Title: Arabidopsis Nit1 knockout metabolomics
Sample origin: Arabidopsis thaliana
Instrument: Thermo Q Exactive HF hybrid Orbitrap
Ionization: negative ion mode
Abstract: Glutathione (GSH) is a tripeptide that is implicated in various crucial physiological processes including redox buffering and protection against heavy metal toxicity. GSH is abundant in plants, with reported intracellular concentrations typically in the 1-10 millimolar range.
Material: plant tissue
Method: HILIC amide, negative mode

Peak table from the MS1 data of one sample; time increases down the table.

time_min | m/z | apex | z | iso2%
8.64 | 237.0438 | 5.1e5 | - | -
8.64 | 161.0560 | 5.1e5 | - | -
8.64 | 313.1157 | 4.7e5 | - | -
8.64 | 497.1207 | 4.4e5 | - | -
8.64 | 99.0072 | 4.3e5 | - | -
8.64 | 211.0242 | 4.1e5 | - | -
8.64 | 238.0755 | 3.7e5 | - | -
8.64 | 120.0113 | 3.3e5 | - | -
8.64 | 306.0767 | 3.1e5 | - | -
8.64 | 341.1091 | 3.0e5 | - | -
8.64 | 136.9904 | 2.9e5 | - | -
8.65 | 221.0664 | 2.9e6 | - | -
8.65 | 292.0677 | 2.5e6 | - | -
8.65 | 301.0204 | 2.0e6 | - | -
8.65 | 91.0024 | 1.8e6 | - | -
8.65 | 283.0496 | 1.5e6 | - | -
8.65 | 224.0561 | 9.5e5 | - | -
8.65 | 163.0604 | 9.0e5 | - | -
8.65 | 265.0567 | 8.4e5 | - | -
8.65 | 598.0951 | 7.4e5 | - | -
8.65 | 151.0762 | 7.0e5 | - | -
8.65 | 105.0737 | 7.0e5 | - | -
8.65 | 325.1143 | 6.1e5 | - | -
8.65 | 197.0548 | 6.0e5 | - | -
8.65 | 336.0940 | 5.9e5 | - | -
8.65 | 263.0886 | 5.3e5 | - | -
8.65 | 276.0444 | 5.3e5 | - | -
8.65 | 255.0546 | 5.0e5 | - | -
8.65 | 353.0371 | 4.8e5 | - | -
8.65 | 274.0573 | 4.7e5 | - | -
8.65 | 344.0827 | 4.6e5 | - | -
8.65 | 228.0512 | 4.2e5 | - | -
8.65 | 130.0468 | 4.0e5 | - | -
8.65 | 416.1418 | 3.9e5 | - | -
8.65 | 383.1149 | 3.7e5 | - | -
8.65 | 195.0455 | 3.1e5 | - | -
8.66 | 331.0554 | 1.3e6 | - | -
8.66 | 143.9117 | 8.7e5 | - | -
8.66 | 85.0282 | 4.2e5 | - | -
8.66 | 232.9318 | 3.5e5 | - | -
8.66 | 315.0814 | 4.2e6 | 1 | -
8.66 | 147.0419 | 3.0e6 | - | -
8.66 | 175.0241 | 1.1e6 | - | -
8.66 | 148.2244 | 9.2e5 | - | -
8.66 | 105.0181 | 7.6e5 | - | -
8.66 | 148.0573 | 6.3e5 | - | -
8.66 | 337.0633 | 5.5e5 | - | -
8.66 | 99.0075 | 5.2e5 | - | -
8.66 | 271.0098 | 3.8e5 | - | -
8.67 | 173.0561 | 2.9e6 | - | -
8.67 | 143.9137 | 7.7e5 | - | -
8.67 | 146.5313 | 7.7e5 | - | -
8.67 | 145.5605 | 6.4e5 | - | -
8.67 | 311.0987 | 2.9e5 | - | -
8.69 | 180.9805 | 2.9e6 | - | -
8.69 | 146.0139 | 1.3e6 | - | -
8.69 | 316.0675 | 7.1e5 | - | -
8.69 | 114.0549 | 4.6e5 | - | -
8.69 | 218.0667 | 4.5e5 | - | -
8.69 | 305.0450 | 4.0e5 | - | -
8.69 | 273.0254 | 2.9e5 | - | -
8.69 | 352.0711 | 2.8e5 | - | -
8.70 | 237.0187 | 1.4e6 | - | -
8.70 | 321.1418 | 8.5e5 | - | -
8.70 | 132.9858 | 5.3e5 | - | -
8.70 | 217.0827 | 4.9e5 | - | -
8.71 | 349.1844 | 4.4e6 | 1 | -
8.71 | 134.0165 | 2.9e6 | - | -
8.71 | 278.0519 | 2.6e6 | 1 | -
8.71 | 87.0075 | 1.6e6 | - | -
8.71 | 280.1039 | 9.7e5 | 1 | -
8.71 | 227.1148 | 9.3e5 | - | -
8.71 | 343.1238 | 8.5e5 | - | -
8.71 | 242.0516 | 8.4e5 | - | -
8.71 | 286.1047 | 6.2e5 | - | -
8.71 | 371.1661 | 4.9e5 | - | -
8.71 | 219.0507 | 4.2e5 | - | -
8.71 | 218.0303 | 3.4e5 | - | -
8.71 | 179.9964 | 3.3e5 | - | -
8.71 | 219.0983 | 3.2e5 | - | -
8.73 | 193.0348 | 2.5e6 | 1 | -
8.73 | 248.0776 | 2.0e6 | 1 | -
8.73 | 91.0024 | 1.8e6 | - | -
8.73 | 516.2050 | 1.2e6 | 1 | -
8.73 | 161.0083 | 6.2e5 | - | -
8.73 | 232.0462 | 5.2e5 | - | -
8.73 | 96.0443 | 4.9e5 | - | -
8.73 | 192.0330 | 3.4e5 | - | -
8.73 | 259.0662 | 3.3e5 | - | -
8.73 | 190.0352 | 3.1e5 | - | -
8.73 | 205.0349 | 2.9e5 | - | -
8.73 | 267.0724 | 1.6e6 | 1 | -
8.73 | 161.0447 | 9.1e5 | - | -
8.73 | 231.0233 | 5.0e5 | - | -
8.73 | 133.0192 | 4.5e5 | - | -
8.74 | 556.1656 | 1.0e6 | 1 | -
8.74 | 604.1741 | 5.1e5 | 1 | -
8.74 | 162.0764 | 3.5e5 | - | -
8.75 | 214.0482 | 4.1e6 | 1 | -
8.75 | 507.1570 | 5.5e5 | 1 | -
8.75 | 579.1787 | 4.3e5 | 1 | -
8.77 | 348.0575 | 4.0e5 | 1 | -
8.77 | 105.0181 | 3.4e5 | - | -
8.77 | 234.0618 | 2.8e5 | - | -
8.78 | 134.0165 | 2.0e6 | - | -
8.80 | 219.0984 | 7.7e5 | 1 | -
8.81 | 306.0768 | 4.0e6 | 1 | -
8.81 | 483.1052 | 3.6e6 | 1 | 11
8.81 | 269.0881 | 3.0e6 | 1 | -
8.81 | 267.0724 | 1.4e6 | 1 | -
8.81 | 101.0232 | 1.4e6 | 1 | -
8.81 | 119.0338 | 6.0e5 | - | -
8.81 | 401.1417 | 4.7e5 | 1 | -
8.81 | 416.1414 | 3.3e5 | - | -
8.81 | 251.0773 | 3.1e5 | - | -
8.82 | 89.0231 | 1.3e6 | 1 | -
8.83 | 332.0837 | 4.5e6 | 1 | -
8.83 | 104.0341 | 3.0e6 | 1 | -
8.83 | 129.0182 | 1.8e6 | 1 | -
8.83 | 105.0182 | 1.4e6 | 1 | -
8.83 | 113.0345 | 1.2e6 | - | -
8.83 | 435.1359 | 1.0e6 | 1 | -
8.83 | 158.0451 | 9.6e5 | 1 | -
8.83 | 341.1091 | 9.5e5 | 1 | -
8.83 | 118.0498 | 7.8e5 | - | -
8.83 | 112.9845 | 7.4e5 | - | -
8.83 | 154.9976 | 5.5e5 | - | -
8.83 | 113.0233 | 4.1e5 | - | -
8.83 | 473.1630 | 3.1e5 | 1 | -
8.83 | 245.0302 | 3.0e5 | - | -
8.83 | 163.0604 | 3.7e6 | 1 | 3
8.83 | 387.1148 | 3.2e6 | 1 | 3
8.83 | 239.0772 | 2.7e6 | 1 | -
8.83 | 171.0056 | 2.4e6 | 1 | -
8.83 | 188.0559 | 1.2e6 | - | -
8.83 | 223.0458 | 3.8e5 | - | -
8.83 | 377.0858 | 2.9e5 | - | -
8.84 | 224.0773 | 9.7e5 | 1 | -
8.85 | 160.0607 | 3.7e5 | - | -
8.86 | 124.9829 | 4.3e6 | - | -
8.86 | 255.1060 | 2.8e6 | - | -
8.86 | 201.1352 | 1.9e6 | 1 | -
8.86 | 146.9650 | 1.5e6 | - | -
8.86 | 228.0359 | 1.2e6 | - | -
8.86 | 358.1583 | 8.2e5 | - | -
8.86 | 89.0232 | 7.4e5 | - | -
8.86 | 217.9915 | 6.5e5 | - | -
8.86 | 224.0676 | 5.1e5 | - | -
8.86 | 331.0884 | 5.0e5 | - | -
8.86 | 175.0716 | 4.3e5 | - | -
8.86 | 100.0392 | 4.0e5 | - | -
8.86 | 475.1309 | 2.9e5 | - | -
8.86 | 288.1204 | 2.9e5 | - | -
8.87 | 75.0075 | 4.0e5 | - | -
8.87 | 195.0019 | 3.0e5 | - | -
8.87 | 145.0611 | 1.7e6 | - | -
8.88 | 124.9829 | 3.0e6 | - | -
8.88 | 250.0181 | 8.2e5 | 1 | -
8.88 | 178.0173 | 2.9e5 | - | -
8.89 | 346.0560 | 2.4e6 | 1 | -
8.90 | 280.0288 | 3.8e5 | 1 | -
8.91 | 317.0549 | 3.5e6 | 1 | 4
8.91 | 91.0024 | 2.0e6 | 1 | -
8.91 | 254.0154 | 3.9e5 | - | -
8.91 | 167.9964 | 2.8e5 | - | -
8.92 | 406.1206 | 2.3e6 | 1 | -
8.92 | 299.0999 | 1.8e6 | 1 | -
8.92 | 509.1730 | 5.6e5 | 1 | -
8.92 | 477.1466 | 3.9e5 | - | -
8.92 | 539.1838 | 3.0e5 | - | -
8.93 | 343.1248 | 8.6e5 | 1 | -
8.93 | 389.1306 | 5.0e5 | 1 | -
8.93 | 370.1105 | 3.4e5 | - | -
8.94 | 243.0180 | 3.4e6 | 1 | 5
8.94 | 217.0826 | 1.6e6 | 1 | -
8.94 | 469.0894 | 6.3e5 | 1 | -
8.94 | 348.0574 | 3.2e5 | - | -
8.95 | 168.9805 | 1.2e6 | 1 | 5
8.95 | 145.0608 | 1.1e6 | - | -
8.95 | 330.0680 | 8.9e5 | - | -
8.95 | 163.0240 | 5.9e5 | - | -
8.95 | 433.1202 | 5.0e5 | 1 | -
8.95 | 535.1522 | 4.6e5 | 1 | -
8.97 | 166.9742 | 2.1e6 | - | -
8.97 | 78.9577 | 7.0e5 | - | -
8.98 | 229.0117 | 3.4e5 | - | -
8.99 | 61.9870 | 4.3e6 | - | -
8.99 | 323.0287 | 8.3e5 | 1 | -
9.02 | 410.0611 | 5.0e5 | 1 | -
9.03 | 224.0674 | 1.9e6 | 1 | -
9.03 | 113.0345 | 1.2e6 | 1 | -
9.03 | 507.1457 | 8.9e5 | 1 | -
9.03 | 60.5192 | 4.4e5 | - | -
9.03 | 243.0753 | 3.8e5 | - | -
9.03 | 96.0078 | 2.9e5 | - | -
9.03 | 264.0604 | 5.0e5 | - | -
9.03 | 438.1369 | 4.4e5 | 1 | -
9.03 | 550.2011 | 3.3e5 | 1 | -
9.03 | 480.1474 | 2.9e5 | 1 | -
9.04 | 146.0449 | 6.5e5 | - | -
9.04 | 276.0726 | 4.5e5 | - | -
9.07 | 203.0669 | 9.5e5 | 1 | -
9.07 | 391.1098 | 5.5e5 | 1 | -
9.07 | 85.0282 | 3.3e5 | - | -
9.07 | 185.0561 | 3.0e5 | - | -
9.07 | 161.0560 | 3.0e5 | - | -
9.08 | 118.9975 | 5.1e5 | - | -
9.08 | 187.9412 | 2.8e5 | - | -
9.09 | 91.0580 | 1.4e6 | - | -
9.09 | 231.9316 | 9.4e5 | - | -
9.09 | 290.0689 | 3.9e5 | - | -
9.09 | 88.9868 | 3.2e5 | - | -
9.09 | 291.0363 | 3.0e5 | - | -
9.09 | 132.4468 | 2.9e5 | - | -
9.09 | 307.1150 | 4.4e6 | 1 | 2
9.09 | 275.0413 | 3.0e6 | 1 | -
9.09 | 147.0290 | 2.6e6 | - | -
9.09 | 193.0349 | 2.1e6 | - | -
9.09 | 251.0409 | 2.1e6 | 1 | -
9.09 | 128.0343 | 2.0e6 | - | -
9.09 | 114.0185 | 1.7e6 | - | -
9.09 | 134.0165 | 1.6e6 | - | -
9.09 | 134.0417 | 1.6e6 | - | -
9.09 | 202.0353 | 1.4e6 | 1 | -
9.09 | 271.0497 | 1.4e6 | - | -
9.09 | 101.0232 | 1.2e6 | - | -
9.09 | 301.0204 | 1.2e6 | 1 | -
9.09 | 319.0309 | 1.2e6 | - | -
9.09 | 87.0074 | 1.1e6 | - | -
9.09 | 75.0074 | 1.0e6 | - | -
9.09 | 173.0084 | 1.0e6 | 1 | -
9.09 | 129.0183 | 9.9e5 | - | -
9.09 | 259.0574 | 9.9e5 | 1 | -
9.09 | 232.0462 | 9.9e5 | - | -
9.09 | 385.0449 | 9.8e5 | 1 | -
9.09 | 149.0082 | 9.2e5 | - | -
9.09 | 163.0240 | 9.0e5 | - | -
9.09 | 415.0554 | 8.6e5 | - | -
9.09 | 71.0125 | 8.4e5 | - | -
9.09 | 241.0466 | 8.3e5 | - | -
9.09 | 177.0398 | 8.2e5 | - | -
9.09 | 220.0460 | 8.0e5 | - | -
9.09 | 278.0520 | 7.5e5 | 1 | -
9.09 | 209.0299 | 7.2e5 | - | -
9.09 | 175.0240 | 6.8e5 | - | -
9.09 | 223.0458 | 6.4e5 | - | -
9.09 | 217.0827 | 4.8e5 | - | -
9.09 | 111.0076 | 4.7e5 | - | -
9.09 | 100.9324 | 4.6e5 | - | -
9.09 | 294.0470 | 4.3e5 | - | -
9.09 | 335.0260 | 4.2e5 | - | -
9.09 | 225.0039 | 4.0e5 | - | -
9.09 | 221.0665 | 4.0e5 | - | -
9.09 | 353.0367 | 4.0e5 | - | -
9.09 | 201.0401 | 3.9e5 | - | -
9.09 | 233.0303 | 3.8e5 | - | -
9.09 | 474.1470 | 3.8e5 | - | -
9.09 | 272.9925 | 3.8e5 | - | -
9.09 | 403.0553 | 3.4e5 | - | -
9.09 | 355.0341 | 3.2e5 | - | -
9.09 | 117.0182 | 3.2e5 | - | -
9.09 | 500.0692 | 3.1e5 | - | -
9.09 | 261.0731 | 3.1e5 | - | -
9.09 | 317.0152 | 2.8e5 | - | -
9.09 | 127.0027 | 2.8e5 | - | -
9.09 | 131.6131 | 2.8e5 | - | -
9.09 | 361.0993 | 2.8e5 | - | -
9.10 | 287.0500 | 2.1e6 | 1 | -
9.10 | 91.0024 | 1.9e6 | - | -
9.10 | 293.0994 | 1.2e6 | - | -
9.10 | 218.0126 | 8.6e5 | - | -
9.10 | 303.0239 | 5.1e5 | - | -
9.10 | 205.0351 | 3.3e5 | - | -
9.12 | 187.1194 | 4.1e6 | 1 | -
9.13 | 217.0075 | 4.5e5 | - | -
9.13 | 313.0446 | 3.1e5 | - | -
9.14 | 250.0933 | 6.1e5 | 1 | -
9.14 | 189.0511 | 4.8e5 | - | -
9.14 | 387.1149 | 3.4e5 | - | -
9.14 | 245.0545 | 3.3e5 | - | -
9.14 | 275.0888 | 2.9e5 | - | -
9.14 | 315.0966 | 2.7e5 | - | -
9.15 | 262.0571 | 1.2e6 | - | -
9.15 | 173.1288 | 3.3e5 | - | -
9.15 | 203.0193 | 3.3e6 | - | -
9.15 | 233.1506 | 3.2e6 | 1 | -
9.15 | 168.0423 | 2.7e6 | 1 | -
9.15 | 297.0829 | 7.3e5 | - | -
9.15 | 369.0847 | 4.1e5 | - | -
9.15 | 104.0342 | 4.1e5 | - | -
9.15 | 399.0954 | 3.3e5 | - | -
9.15 | 152.0014 | 3.0e5 | - | -
9.16 | 230.0070 | 5.7e5 | - | -
9.16 | 229.0117 | 3.7e5 | - | -
9.17 | 140.0107 | 5.8e5 | - | -
9.17 | 166.9743 | 5.5e5 | - | -
9.17 | 274.1048 | 4.5e5 | - | -
9.17 | 405.0921 | 4.0e5 | - | -
9.17 | 439.0861 | 3.3e5 | - | -
9.18 | 182.0122 | 1.7e6 | - | -
9.18 | 390.9010 | 5.4e5 | - | -
9.19 | 172.0608 | 1.9e6 | 1 | -
9.21 | 513.1231 | 1.3e6 | 1 | -
9.21 | 461.1519 | 9.6e5 | 1 | -
9.21 | 254.0704 | 3.9e5 | - | -
9.21 | 142.9741 | 3.9e5 | - | -
9.22 | 301.0204 | 1.3e6 | 1 | -
9.22 | 280.0359 | 1.1e6 | - | -
9.22 | 475.9899 | 9.1e5 | - | -
9.22 | 98.9726 | 7.9e5 | - | -
9.22 | 391.0764 | 5.3e5 | 1 | -
9.22 | 158.9245 | 4.8e5 | - | -
9.22 | 378.0130 | 4.5e5 | - | -
9.22 | 196.8943 | 4.4e5 | - | -
9.22 | 573.9673 | 3.7e5 | - | -
9.22 | 194.9545 | 3.7e5 | - | -
9.22 | 194.9564 | 3.7e5 | - | -
9.22 | 473.1516 | 1.2e6 | 1 | 6
9.22 | 140.0108 | 7.9e5 | - | -
9.22 | 571.1287 | 3.5e5 | - | -
9.22 | 127.0026 | 2.9e5 | - | -
9.23 | 96.9857 | 8.3e5 | - | -
9.24 | 96.9595 | 5.5e5 | - | -
9.24 | 174.9370 | 5.8e5 | - | -
9.24 | 96.9721 | 5.1e5 | - | -
9.24 | 96.9652 | 4.4e5 | - | -
9.24 | 216.9281 | 3.1e5 | - | -
9.25 | 96.9592 | 1.1e6 | - | -
9.25 | 308.0990 | 1.0e6 | - | -
9.25 | 314.9057 | 8.3e5 | - | -
9.25 | 412.8828 | 5.5e5 | - | -
9.25 | 406.0762 | 4.5e5 | 1 | -
9.25 | 261.0730 | 3.6e5 | - | -
9.26 | 159.9644 | 7.0e5 | - | -
9.27 | 154.0613 | 3.5e6 | - | -
9.28 | 263.0176 | 3.9e5 | - | -
9.28 | 140.9820 | 2.8e5 | - | -
9.29 | 235.0459 | 8.1e5 | - | -
9.29 | 398.0262 | 3.9e5 | - | -
9.29 | 263.0411 | 3.7e5 | - | -
9.30 | 293.0451 | 3.6e6 | 1 | 4
9.30 | 128.0342 | 2.3e6 | - | -
9.30 | 252.0392 | 1.3e6 | 1 | -
9.30 | 300.0492 | 1.0e6 | 1 | -
9.30 | 369.0846 | 4.9e5 | - | -
9.30 | 455.9909 | 3.7e5 | - | -
9.31 | 203.0669 | 1.2e6 | 1 | -
9.31 | 275.0888 | 8.1e5 | 1 | -
9.31 | 185.0561 | 3.5e5 | - | -
9.31 | 301.0444 | 2.8e5 | - | -
9.33 | 91.0025 | 2.0e6 | 1 | -
9.33 | 276.9886 | 6.0e5 | 1 | -
9.34 | 201.0512 | 3.9e5 | - | -
9.35 | 78.9578 | 1.7e6 | - | -
9.35 | 154.9742 | 5.1e5 | - | -
9.35 | 149.0082 | 4.3e5 | - | -
9.35 | 209.0299 | 4.3e5 | - | -
9.35 | 386.0339 | 2.9e5 | - | -
9.35 | 111.0076 | 2.8e5 | - | -
9.36 | 439.0863 | 3.6e6 | 1 | -
9.36 | 223.0457 | 7.2e5 | 1 | -
9.36 | 231.9316 | 6.3e5 | - | -
9.36 | 221.0300 | 5.2e5 | - | -
9.36 | 301.0204 | 4.8e5 | 1 | -
9.36 | 273.0256 | 4.4e5 | 1 | -
9.36 | 241.0466 | 4.3e5 | 1 | -
9.36 | 232.0461 | 3.9e5 | 1 | -
9.36 | 202.0353 | 3.8e5 | - | -
9.36 | 259.0574 | 3.4e5 | - | -
9.36 | 105.0181 | 3.3e5 | - | -
9.37 | 341.1091 | 3.5e6 | 1 | 3
9.38 | 507.1572 | 1.3e6 | 1 | -
9.38 | 474.1468 | 6.3e5 | 1 | -
9.38 | 496.1792 | 2.0e6 | 1 | -
9.38 | 101.0232 | 1.1e6 | - | -
9.38 | 135.0480 | 1.0e6 | - | -
9.38 | 515.2212 | 8.7e5 | - | -
9.38 | 88.0392 | 6.1e5 | - | -
9.39 | 105.0182 | 7.5e5 | - | -
9.40 | 156.0770 | 4.2e6 | 1 | -
9.40 | 271.0816 | 1.6e6 | - | -
9.40 | 695.4412 | 1.5e6 | 1 | -
9.40 | 154.9976 | 9.7e5 | - | -
9.40 | 163.0605 | 9.0e5 | - | -
9.40 | 328.1743 | 5.3e5 | - | -
9.40 | 187.0832 | 5.1e5 | - | -
9.40 | 356.1709 | 3.8e5 | - | -
9.40 | 132.0786 | 2.8e5 | - | -
9.40 | 155.0584 | 2.8e5 | - | -
9.40 | 393.2221 | 3.7e6 | 1 | -
9.40 | 149.0446 | 3.5e6 | 1 | -
9.40 | 567.3341 | 3.3e6 | 1 | -
9.40 | 179.0554 | 3.3e6 | 1 | -
9.40 | 236.0999 | 2.2e6 | 1 | -
9.40 | 209.0663 | 1.7e6 | 1 | -
9.40 | 253.0567 | 1.5e6 | - | -
9.40 | 410.2122 | 1.0e6 | - | -
9.40 | 619.3059 | 5.2e5 | - | -
9.40 | 188.0557 | 4.5e5 | - | -
9.40 | 170.3545 | 4.3e5 | - | -
